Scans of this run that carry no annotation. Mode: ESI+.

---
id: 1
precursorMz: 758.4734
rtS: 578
data:
  758.477: 1.000
  754.519: 0.106
  234.196: 0.057
  756.541: 0.054
  507.272: 0.050
  315.178: 0.047
  375.205: 0.042
  232.086: 0.033
  479.251: 0.033
  741.760: 0.032
  754.579: 0.031
  87.039: 0.028
  336.141: 0.028
  121.070: 0.027
  229.102: 0.027
  435.238: 0.027
  755.515: 0.027
  155.059: 0.026
  424.288: 0.026
  289.120: 0.025
  523.280: 0.025
  403.235: 0.024
  375.276: 0.023
  497.247: 0.023
  501.330: 0.023
  174.099: 0.022
  213.113: 0.022
  437.692: 0.021
  159.100: 0.020
  260.124: 0.020
  428.827: 0.020
  271.156: 0.019
  278.226: 0.019
  331.163: 0.019
  375.116: 0.019
  418.987: 0.019

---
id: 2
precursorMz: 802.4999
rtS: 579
data:
  802.505: 1.000
  798.541: 0.145
  435.219: 0.072
  177.100: 0.070
  287.151: 0.070
  523.267: 0.055
  140.984: 0.051
  799.566: 0.050
  238.974: 0.048
  127.035: 0.045
  781.531: 0.041
  729.391: 0.038
  419.232: 0.037
  169.080: 0.036
  551.293: 0.036
  93.010: 0.035
  444.738: 0.035
  730.826: 0.035
  785.490: 0.033
  799.803: 0.033
  209.083: 0.032
  155.068: 0.031
  463.273: 0.031
  433.230: 0.030
  744.978: 0.030
  121.064: 0.029
  138.915: 0.029
  262.100: 0.029
  800.541: 0.029
  215.085: 0.027
  251.034: 0.027
  303.199: 0.027
  331.165: 0.027
  800.497: 0.027
  206.928: 0.026
  276.123: 0.026

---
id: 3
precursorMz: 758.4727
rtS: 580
data:
  758.476: 1.000
  754.521: 0.073
  755.507: 0.042
  243.123: 0.038
  391.196: 0.034
  431.254: 0.034
  685.383: 0.032
  149.007: 0.030
  523.279: 0.030
  183.097: 0.029
  303.136: 0.029
  251.011: 0.029
  216.236: 0.028
  198.163: 0.027
  229.105: 0.026
  507.283: 0.026
  626.405: 0.025
  279.221: 0.024
  512.857: 0.024
  199.097: 0.023
  198.964: 0.022
  227.122: 0.022
  232.101: 0.021
  334.168: 0.021
  419.231: 0.021
  337.147: 0.019
  420.735: 0.019
  754.409: 0.019
  756.553: 0.019
  215.097: 0.019
  433.779: 0.019
  713.119: 0.019
  206.941: 0.018
  214.987: 0.018
  233.188: 0.018
  332.192: 0.018

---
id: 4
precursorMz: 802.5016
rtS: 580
data:
  802.501: 1.000
  798.545: 0.207
  375.201: 0.051
  231.094: 0.049
  799.578: 0.049
  232.088: 0.048
  567.301: 0.043
  567.321: 0.041
  799.527: 0.041
  227.125: 0.040
  729.409: 0.040
  89.052: 0.039
  144.920: 0.038
  467.254: 0.038
  138.900: 0.037
  90.061: 0.035
  657.369: 0.034
  798.478: 0.034
  480.853: 0.032
  127.032: 0.029
  395.938: 0.029
  730.419: 0.029
  134.091: 0.028
  155.070: 0.028
  202.084: 0.028
  260.958: 0.028
  273.088: 0.028
  278.204: 0.027
  677.014: 0.027
  171.081: 0.026
  635.083: 0.026
  800.120: 0.026
  199.057: 0.025
  358.055: 0.025
  522.798: 0.025
  148.080: 0.024

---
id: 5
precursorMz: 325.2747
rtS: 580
data:
  325.271: 1.000
  147.090: 0.103
  273.084: 0.092
  127.091: 0.072
  240.873: 0.052

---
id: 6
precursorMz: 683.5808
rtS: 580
data:
  353.287: 1.000
  354.287: 0.292
  515.930: 0.236
  515.427: 0.206
  368.287: 0.124
  359.282: 0.098
  516.421: 0.095
  368.791: 0.067
  359.783: 0.065
  355.294: 0.063
  643.586: 0.051
  360.284: 0.047

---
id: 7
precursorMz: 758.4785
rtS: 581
data:
  758.475: 1.000
  754.528: 0.067
  435.219: 0.043
  287.152: 0.033
  431.260: 0.029
  273.137: 0.027
  315.180: 0.027
  645.341: 0.025
  417.277: 0.024
  756.490: 0.024
  315.206: 0.023
  685.384: 0.019
  155.061: 0.018
  271.155: 0.018
  507.283: 0.018
  523.145: 0.018
  133.081: 0.018
  191.005: 0.018
  278.231: 0.018
  347.170: 0.018
  755.511: 0.018
  648.295: 0.016
  206.945: 0.015
  230.101: 0.015
  259.131: 0.015
  331.173: 0.015
  756.651: 0.015
  172.070: 0.015
  307.104: 0.015
  734.520: 0.015
  737.486: 0.015
  287.126: 0.014
  311.169: 0.014
  378.829: 0.014
  216.094: 0.013
  260.910: 0.013

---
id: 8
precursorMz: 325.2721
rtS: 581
data:
  325.271: 1.000
  314.087: 0.136
  133.085: 0.106
  281.030: 0.100
  111.113: 0.086
  241.167: 0.073
  281.067: 0.070
  309.028: 0.070
  300.896: 0.066
  219.170: 0.056
  307.218: 0.056
  286.728: 0.053

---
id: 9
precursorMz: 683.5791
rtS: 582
data:
  353.287: 1.000
  515.423: 0.340
  354.291: 0.302
  515.927: 0.222
  368.283: 0.104
  516.430: 0.103
  516.920: 0.094
  359.282: 0.085
  355.284: 0.066
  359.785: 0.059
  368.786: 0.054
  643.584: 0.041

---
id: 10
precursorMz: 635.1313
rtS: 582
data:
  635.136: 1.000
  225.046: 0.829
  299.065: 0.590
  301.063: 0.581
  358.073: 0.461
  227.041: 0.436
  359.031: 0.299
  357.077: 0.282
  300.062: 0.226
  361.030: 0.205
  355.066: 0.197
  431.072: 0.175
  297.082: 0.171
  303.059: 0.162
  373.110: 0.162
  360.028: 0.158
  137.010: 0.141
  632.391: 0.137
  302.064: 0.128
  356.091: 0.128
  357.167: 0.128
  223.058: 0.124
  285.009: 0.120
  194.943: 0.115
  274.963: 0.115
  317.042: 0.115
  374.097: 0.115
  633.267: 0.111
  207.031: 0.107
  226.060: 0.107
  631.555: 0.107
  169.060: 0.103
  298.056: 0.098
  448.128: 0.098
  286.028: 0.094
  335.008: 0.094

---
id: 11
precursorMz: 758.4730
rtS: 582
data:
  758.474: 1.000
  523.273: 0.061
  755.535: 0.061
  155.070: 0.053
  685.376: 0.052
  391.194: 0.047
  420.228: 0.041
  737.495: 0.040
  141.057: 0.030
  431.760: 0.029
  228.130: 0.029
  257.940: 0.029
  756.513: 0.028
  331.193: 0.026
  229.102: 0.025
  176.020: 0.025
  243.156: 0.025
  321.256: 0.025
  199.076: 0.024
  234.188: 0.021
  581.376: 0.020
  712.524: 0.019
  256.941: 0.018
  427.803: 0.018
  188.064: 0.018
  201.083: 0.017
  228.952: 0.017
  351.211: 0.017
  424.385: 0.017
  497.733: 0.017
  508.327: 0.017
  359.230: 0.016
  535.218: 0.016
  572.423: 0.016
  716.027: 0.016
  435.235: 0.015

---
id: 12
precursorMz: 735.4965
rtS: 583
data:
  735.494: 1.000
  233.191: 0.333
  405.788: 0.211
  277.219: 0.184
  87.040: 0.178
  177.111: 0.170
  134.088: 0.164
  89.059: 0.161
  175.099: 0.140
  406.286: 0.132
  647.445: 0.132
  406.326: 0.126
  191.105: 0.117
  249.147: 0.114
  323.738: 0.114
  368.734: 0.114
  623.369: 0.114
  459.281: 0.105
  219.035: 0.102
  146.044: 0.094
  403.789: 0.094
  133.085: 0.091
  415.061: 0.091
  425.890: 0.091
  150.068: 0.088
  233.216: 0.088
  423.270: 0.088
  190.920: 0.079
  255.146: 0.079
  441.251: 0.079
  554.672: 0.079
  692.110: 0.079
  253.087: 0.076
  387.220: 0.076
  516.429: 0.076
  403.233: 0.073

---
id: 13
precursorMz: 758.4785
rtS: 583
data:
  758.476: 1.000
  234.198: 0.042
  685.387: 0.038
  259.118: 0.038
  507.292: 0.036
  89.057: 0.034
  755.532: 0.033
  391.187: 0.032
  419.237: 0.027
  412.258: 0.026
  171.062: 0.026
  388.713: 0.026
  429.290: 0.026
  754.527: 0.026
  268.137: 0.023
  431.286: 0.023
  415.195: 0.022
  432.282: 0.022
  756.517: 0.022
  287.144: 0.021
  347.164: 0.021
  225.014: 0.020
  265.036: 0.019
  279.158: 0.019
  255.933: 0.019
  756.322: 0.019
  192.112: 0.018
  349.167: 0.017
  569.634: 0.017
  677.420: 0.017
  232.093: 0.016
  691.987: 0.016
  199.093: 0.016
  303.145: 0.016
  367.867: 0.016
  461.211: 0.016

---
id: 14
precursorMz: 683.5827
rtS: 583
data:
  353.285: 1.000
  354.290: 0.381
  515.928: 0.304
  359.282: 0.158
  359.784: 0.149
  368.289: 0.149
  350.274: 0.146
  516.420: 0.112
  515.415: 0.096
  360.284: 0.089
  360.782: 0.088
  368.784: 0.087
  171.013: 0.071
  355.296: 0.070
  644.590: 0.059
  516.929: 0.054
  353.219: 0.046
  137.007: 0.045
  371.810: 0.043
  643.581: 0.042

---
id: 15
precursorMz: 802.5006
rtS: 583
data:
  802.503: 1.000
  798.545: 0.078
  463.250: 0.074
  232.101: 0.057
  199.089: 0.054
  435.222: 0.043
  729.409: 0.042
  551.236: 0.041
  465.307: 0.038
  669.415: 0.035
  445.825: 0.034
  347.166: 0.032
  472.811: 0.032
  157.077: 0.031
  174.958: 0.031
  117.091: 0.030
  233.196: 0.030
  255.147: 0.030
  764.290: 0.030
  479.255: 0.029
  276.297: 0.027
  567.298: 0.027
  233.091: 0.026
  331.172: 0.026
  420.257: 0.026
  471.299: 0.026
  199.129: 0.025
  239.025: 0.025
  419.259: 0.025
  436.137: 0.025
  157.006: 0.024
  256.886: 0.024
  391.176: 0.024
  491.231: 0.024
  503.026: 0.024
  519.063: 0.024

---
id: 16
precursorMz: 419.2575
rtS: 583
data:
  419.255: 1.000
  171.140: 0.091
  180.094: 0.038
  290.683: 0.036
  360.190: 0.036
  148.083: 0.035
  180.981: 0.027
  400.778: 0.027
  403.220: 0.026
  403.296: 0.026
  172.139: 0.024
  335.199: 0.023
  287.200: 0.022
  345.233: 0.020
  361.234: 0.019
  239.017: 0.018
  351.965: 0.018
  403.914: 0.016
  415.717: 0.016

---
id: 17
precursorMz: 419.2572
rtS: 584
data:
  419.256: 1.000
  171.136: 0.755
  403.218: 0.059
  171.110: 0.054
  165.099: 0.053
  125.134: 0.050
  90.971: 0.045
  172.136: 0.044
  161.064: 0.041
  171.212: 0.038
  413.856: 0.038
  115.964: 0.036
  277.205: 0.035
  121.058: 0.033
  177.112: 0.033
  251.049: 0.033
  347.025: 0.033
  169.908: 0.032
  260.986: 0.032

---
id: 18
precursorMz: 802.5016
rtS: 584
data:
  802.500: 1.000
  798.548: 0.098
  799.540: 0.051
  271.156: 0.050
  359.201: 0.048
  781.449: 0.037
  171.063: 0.036
  497.106: 0.031
  90.059: 0.030
  436.228: 0.029
  317.153: 0.028
  463.275: 0.027
  568.299: 0.027
  228.963: 0.026
  331.171: 0.026
  265.163: 0.025
  334.197: 0.025
  800.545: 0.025
  243.114: 0.024
  262.103: 0.024
  445.197: 0.024
  140.901: 0.023
  552.340: 0.023
  590.807: 0.023
  684.807: 0.023
  321.245: 0.022
  345.186: 0.022
  669.409: 0.022
  799.429: 0.022
  89.066: 0.021
  185.072: 0.021
  387.202: 0.021
  491.091: 0.021
  537.177: 0.021
  643.078: 0.021
  799.393: 0.021

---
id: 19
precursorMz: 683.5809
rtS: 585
data:
  353.286: 1.000
  354.288: 0.205
  359.284: 0.194
  515.927: 0.174
  515.424: 0.132
  516.426: 0.109
  355.290: 0.099
  368.291: 0.095
  359.785: 0.093
  360.282: 0.069
  350.283: 0.068
  391.311: 0.066
  350.988: 0.050
  137.000: 0.044
  155.018: 0.044
  517.437: 0.044
  643.580: 0.043

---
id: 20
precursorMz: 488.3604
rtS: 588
data:
  471.333: 1.000
  488.363: 0.561
  359.210: 0.316
  472.340: 0.224
  133.084: 0.184
  89.056: 0.164
  233.191: 0.143
  277.216: 0.127
  165.090: 0.111
  360.217: 0.078
  209.116: 0.070
  473.346: 0.057
  147.078: 0.046
  177.110: 0.042
  365.265: 0.041

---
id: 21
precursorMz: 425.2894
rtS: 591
data:
  425.291: 1.000
  315.177: 0.143
  255.966: 0.053
  121.061: 0.039
  147.123: 0.039
  113.130: 0.038
  281.866: 0.038
  183.101: 0.035
  117.958: 0.034
  149.132: 0.031
  315.126: 0.031
  199.113: 0.028
  89.055: 0.024
  379.815: 0.024
  422.249: 0.023
  134.083: 0.022
  317.164: 0.022
  171.010: 0.020
  422.121: 0.020
  321.122: 0.019
  355.216: 0.019

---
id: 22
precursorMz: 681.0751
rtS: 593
data:
  353.286: 1.000
  515.426: 0.338
  359.281: 0.200
  354.290: 0.180
  368.287: 0.173
  515.928: 0.171
  359.784: 0.131
  368.793: 0.117
  516.430: 0.109
  350.282: 0.056
  355.286: 0.052
  350.797: 0.047
  221.149: 0.043
  360.282: 0.042
  643.595: 0.042
  518.420: 0.042
  516.930: 0.040

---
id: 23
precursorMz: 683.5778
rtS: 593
data:
  353.287: 1.000
  354.287: 0.357
  515.423: 0.210
  359.283: 0.206
  515.927: 0.154
  516.425: 0.113
  368.285: 0.092
  359.786: 0.074
  368.792: 0.069
  171.014: 0.063
  355.288: 0.063
  644.591: 0.051
  643.599: 0.045

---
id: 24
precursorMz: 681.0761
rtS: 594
data:
  353.285: 1.000
  368.290: 0.367
  359.285: 0.325
  515.926: 0.296
  359.785: 0.234
  515.424: 0.202
  354.289: 0.170
  516.427: 0.163
  368.793: 0.084
  369.295: 0.083
  353.238: 0.078
  350.277: 0.073
  360.283: 0.056
  535.938: 0.048
  679.547: 0.042
  355.297: 0.041

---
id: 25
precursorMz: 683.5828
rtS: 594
data:
  353.285: 1.000
  354.292: 0.326
  368.289: 0.209
  515.427: 0.172
  515.927: 0.151
  516.431: 0.147
  368.788: 0.137
  359.282: 0.124
  359.782: 0.117
  391.302: 0.052
  517.926: 0.050
  355.291: 0.049
  350.770: 0.046

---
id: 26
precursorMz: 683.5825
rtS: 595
data:
  353.286: 1.000
  354.287: 0.292
  515.929: 0.195
  515.423: 0.163
  359.281: 0.110
  368.790: 0.105
  368.288: 0.098
  171.014: 0.072
  643.594: 0.068
  360.278: 0.062
  516.432: 0.061

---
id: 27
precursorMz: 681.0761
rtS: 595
data:
  353.287: 1.000
  515.418: 0.237
  359.281: 0.176
  368.286: 0.172
  515.925: 0.167
  354.292: 0.161
  516.429: 0.149
  516.932: 0.075
  359.785: 0.067
  643.596: 0.059
  368.788: 0.056
  355.291: 0.046
  221.150: 0.040

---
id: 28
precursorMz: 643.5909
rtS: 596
data:
  643.591: 1.000
  171.013: 0.234
  391.308: 0.176
  641.371: 0.109
  153.000: 0.108
  121.011: 0.077
  155.019: 0.075
  137.006: 0.058
  133.085: 0.049
  535.307: 0.033
  640.380: 0.028
  139.004: 0.027
  392.307: 0.024
  156.015: 0.022
  173.005: 0.019
  317.210: 0.018
  172.011: 0.018
  89.056: 0.017
  193.077: 0.017
  191.103: 0.016
  277.222: 0.016
  321.241: 0.015
  111.017: 0.015
  387.252: 0.014
  389.247: 0.013
  630.948: 0.013
  190.018: 0.013
  324.125: 0.013
  474.197: 0.013
  160.130: 0.012
  317.116: 0.012
  135.029: 0.011
  156.990: 0.011
  221.135: 0.011
  445.240: 0.011
  177.120: 0.011

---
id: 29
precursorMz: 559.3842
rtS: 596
data:
  559.392: 1.000
  89.056: 0.566
  231.151: 0.529
  133.086: 0.420
  396.297: 0.412
  240.146: 0.226
  233.192: 0.212
  166.100: 0.186
  387.294: 0.186
  165.091: 0.175
  557.276: 0.164
  249.161: 0.161
  357.065: 0.153
  448.260: 0.146
  447.256: 0.139
  232.147: 0.131
  277.221: 0.131
  148.079: 0.128
  152.116: 0.128
  225.062: 0.128
  193.120: 0.113
  87.041: 0.109
  224.213: 0.109
  396.376: 0.109
  397.793: 0.109
  501.073: 0.109
  157.086: 0.106
  394.793: 0.106
  543.377: 0.102
  121.063: 0.099
  231.843: 0.099
  103.050: 0.095
  119.048: 0.095
  175.023: 0.095
  259.206: 0.095
  130.997: 0.091

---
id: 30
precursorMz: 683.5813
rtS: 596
data:
  353.285: 1.000
  354.288: 0.213
  515.424: 0.173
  359.285: 0.135
  515.929: 0.135
  355.284: 0.095
  368.286: 0.085
  516.426: 0.083
  368.793: 0.077
  359.784: 0.058
  369.287: 0.051

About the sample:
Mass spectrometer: maXis 4G
Run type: blank
Title: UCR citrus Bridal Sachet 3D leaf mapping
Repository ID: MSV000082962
